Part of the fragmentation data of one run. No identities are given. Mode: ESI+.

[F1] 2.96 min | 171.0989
m_z = [54.0654, 55.0468, 89.0707, 114.0082, 118.8784, 125.8762, 143.0842, 147.9677, 152.1295, 153.8613, 156.0920, 163.2080, 167.0067, 171.0981]
RelativeIntensity = [123, 113, 493, 126, 133, 144, 485, 299, 130, 130, 337, 125, 125, 10000]

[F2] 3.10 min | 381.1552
m_z = [69.9907, 152.0705, 188.0898, 236.8776, 277.3162, 300.1226, 321.1476, 331.1331, 343.9388, 346.1346, 363.1168, 363.1568]
RelativeIntensity = [3070, 2887, 3130, 3107, 3079, 3662, 3865, 3190, 2877, 6907, 10000, 6135]

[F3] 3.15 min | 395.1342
m_z = [52.9087, 116.8883, 124.0758, 218.2354, 239.1100, 241.8237, 331.1283, 332.1166, 333.1481, 349.1368, 351.1673, 360.1554, 363.1626, 377.1335]
RelativeIntensity = [2951, 3425, 3156, 3161, 2999, 2971, 5925, 3757, 5440, 8837, 5743, 5942, 3283, 10000]

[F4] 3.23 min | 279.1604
m_z = [88.0557, 123.0180, 149.0222, 149.9896, 156.0118, 196.0226, 205.0850, 219.0556, 220.9335, 223.1127, 233.1285, 234.1120, 261.1257, 262.1067]
RelativeIntensity = [2061, 1785, 10000, 2255, 2198, 2009, 3159, 2261, 2105, 3485, 3409, 3770, 7641, 2263]

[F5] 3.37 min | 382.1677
m_z = [54.9262, 69.0624, 110.9572, 153.8106, 159.1636, 172.1543, 319.1255, 329.1107, 336.1628, 347.1229, 347.1583, 364.1041, 364.1508, 382.1642]
RelativeIntensity = [555, 538, 551, 584, 570, 562, 1095, 943, 831, 1927, 584, 817, 1798, 10000]

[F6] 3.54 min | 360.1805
m_z = [51.0180, 81.0269, 103.9529, 159.1070, 159.1991, 169.9177, 300.1707, 325.1462, 342.1371, 360.1814]
RelativeIntensity = [220, 211, 228, 206, 219, 216, 245, 367, 542, 10000]

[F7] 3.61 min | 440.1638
m_z = [187.8049, 316.9781, 322.1078, 341.1034, 342.1331, 345.1035, 359.1197, 363.1141, 366.0990, 394.1677, 395.1812, 405.1289, 422.1600, 440.1612]
RelativeIntensity = [671, 609, 1019, 1086, 665, 988, 1455, 730, 730, 1281, 726, 1661, 669, 10000]

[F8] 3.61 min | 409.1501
m_z = [181.1882, 311.0953, 319.1803, 329.1077, 346.1322, 346.1753, 347.1185, 348.1585, 364.1509, 375.1170, 375.1530, 392.1439, 392.1892, 393.1243]
RelativeIntensity = [3220, 3555, 3435, 4980, 5942, 3469, 3635, 6030, 7144, 10000, 9370, 9062, 8599, 5049]

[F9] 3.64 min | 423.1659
m_z = [93.0109, 253.1205, 297.1130, 343.1228, 347.1240, 361.1389, 371.1194, 378.1632, 389.1374, 406.1618]
RelativeIntensity = [1980, 2527, 4211, 5845, 3926, 4204, 2495, 2455, 5552, 10000]

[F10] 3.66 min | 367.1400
m_z = [245.1153, 259.0950, 262.1118, 276.1291, 287.0916, 291.1334, 304.1223, 305.1109, 322.1327, 333.1072, 333.1441, 340.1528, 350.1270, 350.1766]
RelativeIntensity = [2720, 4578, 5693, 3948, 5039, 5513, 6333, 7900, 5977, 8501, 10000, 4275, 5200, 6611]

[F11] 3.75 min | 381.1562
m_z = [134.9216, 245.0786, 273.1109, 276.1232, 301.1072, 318.1387, 319.1314, 336.1499, 346.1310, 347.1222, 347.1621, 354.1758, 364.1396, 364.1923]
RelativeIntensity = [2303, 2312, 4495, 2390, 4521, 4106, 3879, 4856, 2822, 6118, 2883, 2810, 10000, 2263]

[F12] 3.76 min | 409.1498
m_z = [111.9132, 301.1102, 304.1197, 311.1295, 329.1053, 329.1439, 333.1418, 346.1352, 357.1396, 364.1516, 375.1205, 375.1589, 382.1657, 392.1422]
RelativeIntensity = [4036, 3901, 5654, 3860, 7080, 4221, 6963, 8252, 4045, 7476, 10000, 7490, 6147, 9214]

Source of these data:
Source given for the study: environmental samples
Instrument: Q Exactive
This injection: material: deep seawater dissolved organic matter; setting: Eastern Tropical North Pacific, deep water (>500 m)
Title: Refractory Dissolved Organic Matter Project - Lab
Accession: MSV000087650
